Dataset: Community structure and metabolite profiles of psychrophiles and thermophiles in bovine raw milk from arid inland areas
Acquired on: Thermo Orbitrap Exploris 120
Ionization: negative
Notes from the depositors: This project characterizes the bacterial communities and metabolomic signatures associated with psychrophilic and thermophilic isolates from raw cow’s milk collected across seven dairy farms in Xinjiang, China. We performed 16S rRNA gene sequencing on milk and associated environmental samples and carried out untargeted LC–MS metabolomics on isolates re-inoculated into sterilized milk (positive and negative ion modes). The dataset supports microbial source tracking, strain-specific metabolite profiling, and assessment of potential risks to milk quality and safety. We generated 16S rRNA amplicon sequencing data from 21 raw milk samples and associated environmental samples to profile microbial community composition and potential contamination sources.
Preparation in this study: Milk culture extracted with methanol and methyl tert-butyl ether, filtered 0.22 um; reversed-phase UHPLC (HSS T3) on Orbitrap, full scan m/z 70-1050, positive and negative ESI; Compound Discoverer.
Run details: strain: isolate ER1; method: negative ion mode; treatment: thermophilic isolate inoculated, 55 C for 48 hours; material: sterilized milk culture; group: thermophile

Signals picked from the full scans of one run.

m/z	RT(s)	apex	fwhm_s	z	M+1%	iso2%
165.0409	69	1.2e4	13	-	-	-
172.0983	69	1.0e4	5	-	-	-
287.0891	69	1.3e4	3	-	-	-
206.0132	69	7.4e4	3	1	7	-
277.0600	69	1.3e4	2	-	-	-
105.0195	69	1.2e4	23	-	-	-
446.9071	70	2.2e4	17	-	-	-
405.0033	70	1.1e4	17	-	-	-
180.0340	70	1.0e4	2	-	-	-
117.9289	70	9.4e4	5	-	-	-
362.9411	70	4.2e4	20	-	-	-
154.9476	70	3.8e4	45	-	-	-
225.0172	70	8.8e4	3	1	8	-
378.9186	70	3.3e4	20	-	-	-
416.8958	70	2.1e4	15	-	-	-
214.9883	70	1.4e4	3	-	-	-
135.8950	70	1.1e4	18	-	-	-
430.9287	71	2.3e4	16	1	25	-
282.9364	71	1.3e4	11	-	-	-
199.0072	71	1.2e4	3	-	-	-
328.9043	71	1.2e4	15	-	-	-
546.8539	71	1.0e4	13	-	-	-
358.9976	71	1.1e4	13	-	-	-
117.9288	72	9.8e4	2	-	-	-
173.9576	72	2.9e4	42	-	-	-
396.8914	72	1.2e4	20	-	-	-
351.8595	72	1.7e4	33	-	-	-
514.8970	72	1.5e4	14	-	-	-
126.0310	72	1.0e4	6	-	-	-
101.0246	73	7.7e4	3	-	-	-
598.8642	73	1.0e4	11	-	-	-
294.9537	73	3.4e4	25	-	-	-
310.9314	73	3.2e4	25	-	-	-
350.9236	73	1.7e4	19	-	-	-
242.9437	74	4.2e4	37	-	-	-
462.8886	74	1.7e4	16	1	34	-
300.0912	75	1.1e4	5	-	-	-
337.0158	75	1.7e4	19	-	-	-
530.8754	75	1.7e4	14	-	-	-
218.9635	76	5.6e4	54	-	-	-
118.9329	76	1.1e4	13	-	-	-
193.0508	77	2.2e4	5	-	-	-
118.9271	77	3.5e4	18	-	-	-
109.0045	77	1.1e4	7	-	-	-
129.0559	77	1.9e5	34	1	8	-
101.0246	77	7.4e4	3	-	-	-
226.9661	77	4.4e4	39	-	-	-
112.0518	78	1.1e4	34	-	-	-
164.0355	78	1.2e4	6	-	-	-
450.9963	79	1.3e4	16	-	-	-
204.1243	79	1.1e4	3	-	-	-
155.0101	79	1.8e4	51	-	-	-
192.0597	81	1.7e4	53	-	-	-
183.0494	81	1.2e4	3	-	-	-
128.0355	81	4.2e4	98	-	-	-
200.9865	81	2.2e4	9	-	-	-
313.9313	81	2.1e4	29	-	-	-
288.9093	81	1.5e4	22	-	-	-
235.9538	82	3.1e4	43	-	-	-
126.0311	82	1.3e4	10	-	-	-
209.0821	83	1.5e4	7	-	-	-
412.8945	83	1.1e4	25	-	-	-
286.9123	83	2.7e4	39	-	-	-
424.9116	83	2.4e4	27	-	-	-
111.0453	83	1.8e4	55	-	-	-
140.9863	83	1.4e4	40	-	-	-
466.9738	83	1.2e4	24	-	-	-
348.0123	83	1.1e4	11	-	-	-
114.9342	83	5.5e4	22	-	-	-
352.8579	83	1.2e4	36	-	-	-
194.8909	83	1.0e4	17	-	-	-
193.9111	84	1.4e4	39	-	-	-
241.8701	84	1.2e4	14	-	-	-
197.9100	84	1.3e4	39	-	-	-
440.8892	84	1.3e4	22	-	-	-
314.8480	84	1.2e4	37	-	-	-
170.0178	84	1.1e4	51	-	-	-
117.9288	85	1.2e5	11	-	-	-
270.8891	85	3.0e4	58	-	-	-
310.9024	85	1.1e4	20	-	-	-
101.0246	85	8.0e4	8	-	-	-
175.0497	85	1.8e4	57	-	-	-
112.9858	85	1.6e5	10	-	-	-
117.9288	85	1.3e5	2	-	-	-
396.9149	86	1.4e4	27	-	-	-
162.8936	86	1.2e4	79	-	-	-
368.8714	87	1.8e4	30	1	33	-
209.9344	87	1.4e4	28	-	-	-
234.8724	87	8.9e4	104	-	-	-
347.0109	87	6.9e4	32	-	-	-
274.8809	87	4.9e4	62	-	-	-
312.8497	87	1.7e4	36	-	-	-
191.0564	88	1.9e5	129	-	-	-
424.9885	88	1.4e4	20	-	-	-
101.0246	88	7.9e4	2	-	-	-
117.0195	88	3.4e4	81	-	-	-
428.8383	88	1.1e4	17	-	-	-
140.0355	88	1.0e4	5	-	-	-
111.0202	89	5.6e4	21	-	-	-
197.9032	89	2.3e4	54	-	-	-
101.0246	89	7.4e4	3	-	-	-
210.9318	89	4.9e4	41	-	-	-
176.8950	89	2.6e4	66	-	-	-
129.0195	90	3.5e4	142	-	-	-
290.8942	90	1.8e4	34	1	26	-
398.9861	90	1.6e4	27	-	-	-
350.8607	90	6.6e4	49	-	-	-
318.8484	91	2.5e4	53	-	-	-
508.8806	91	1.2e4	26	1	35	-
117.9288	91	1.2e5	5	-	-	-
236.8706	91	5.8e4	97	-	-	-
126.0311	91	1.0e4	8	-	-	-
194.9213	91	1.1e4	51	-	-	-
123.0090	92	1.1e4	8	-	-	-
315.8488	92	1.8e4	37	-	-	-
208.9348	93	1.2e5	45	-	-	-
195.9124	93	1.1e4	4	-	-	-
237.8714	93	9.8e4	109	-	-	-
194.9177	93	3.1e4	73	-	-	-
173.0557	93	1.5e4	35	-	-	-
383.0086	93	1.5e4	47	-	-	-
524.8601	93	1.2e4	11	-	-	-
173.0361	94	1.2e4	14	-	-	-
340.9465	94	1.1e4	2	-	-	-
112.9858	94	1.2e5	3	-	-	-
273.8833	94	1.0e5	74	-	-	-
117.9288	95	1.2e5	4	-	-	-
339.7964	95	1.4e4	29	-	-	-
336.7962	95	1.1e4	35	-	-	-
145.0508	96	4.8e4	133	-	-	-
356.9241	96	3.3e4	105	-	-	-
198.9543	97	2.7e4	53	-	-	-
112.9858	98	1.1e5	2	-	-	-
340.7961	98	2.2e4	60	-	-	-
214.9494	98	1.4e4	37	-	-	-
238.8703	98	1.0e5	104	-	-	-
194.9153	98	3.0e4	63	-	-	-
338.7953	99	1.9e4	44	-	-	-
317.8487	99	1.2e4	34	-	-	-
101.0246	99	7.7e4	4	-	-	-
196.9102	99	5.5e4	65	-	-	-
141.0195	99	1.1e4	16	-	-	-
114.9342	99	4.9e4	3	-	-	-
193.0508	100	1.4e4	8	-	-	-
320.8506	100	1.2e4	18	-	-	-
112.9858	100	1.1e5	3	-	-	-
316.8477	100	2.3e4	45	-	-	-
512.9669	100	1.0e4	36	-	-	-
173.0492	100	2.8e4	3	-	-	-
195.9115	100	1.2e4	3	-	-	-
337.7968	102	1.7e4	55	-	-	-
334.7980	102	1.5e4	38	-	-	-
101.0246	103	7.6e4	3	-	-	-
173.0359	103	1.1e4	16	-	-	-
117.9288	105	1.2e5	10	-	-	-
112.9858	105	9.7e4	5	-	-	-
101.0246	105	7.4e4	2	-	-	-
130.9838	105	3.5e4	27	-	-	-
111.0202	106	5.2e4	31	-	-	-
199.0362	106	2.7e4	5	-	-	-
441.9714	106	1.1e4	7	-	-	-
239.8716	106	6.2e4	99	-	-	-
351.8692	106	1.4e4	14	-	-	-
327.9911	106	1.3e4	4	-	-	-
238.0836	106	1.1e4	28	-	-	-
200.0299	107	8.0e4	5	1	11	-
275.8886	107	1.3e4	47	-	-	-
273.8915	107	1.1e5	109	-	-	-
101.0246	107	7.8e4	2	-	-	-
274.8908	107	2.4e4	79	-	-	-
312.0135	107	2.1e4	5	-	-	-
266.0204	107	1.0e4	4	-	-	-
112.9862	108	7.3e4	2	-	-	-
255.8807	108	2.7e4	105	-	-	-
240.8710	108	1.5e5	103	-	-	-
195.9131	109	1.2e4	11	-	-	-
117.9288	109	1.1e5	6	-	-	-
101.0246	109	7.9e4	7	-	-	-
130.9838	110	4.1e4	6	-	-	-
242.8733	110	6.1e4	109	-	-	-
300.9661	111	1.6e4	38	-	-	-
193.0508	111	1.3e4	9	-	-	-
112.9859	113	7.5e4	2	-	-	-
196.0110	113	1.9e4	6	-	-	-
294.8315	113	1.2e4	63	-	-	-
159.9792	113	3.9e4	151	-	-	-
195.9127	114	1.2e4	5	-	-	-
117.9288	116	1.0e5	7	-	-	-
273.9603	117	1.4e4	30	-	-	-
216.8540	118	3.1e4	72	-	-	-
404.9150	118	1.3e4	13	-	-	-
130.9838	119	4.3e4	9	-	-	-
322.9417	119	1.4e4	41	-	-	-
570.8528	119	1.2e4	55	-	-	-
340.9466	120	1.0e4	36	-	-	-
117.9288	120	9.8e4	2	-	-	-
101.0250	122	6.8e4	2	-	-	-
117.9288	122	9.4e4	2	-	-	-
101.0246	122	6.9e4	6	-	-	-
272.9593	122	5.2e4	61	-	-	-
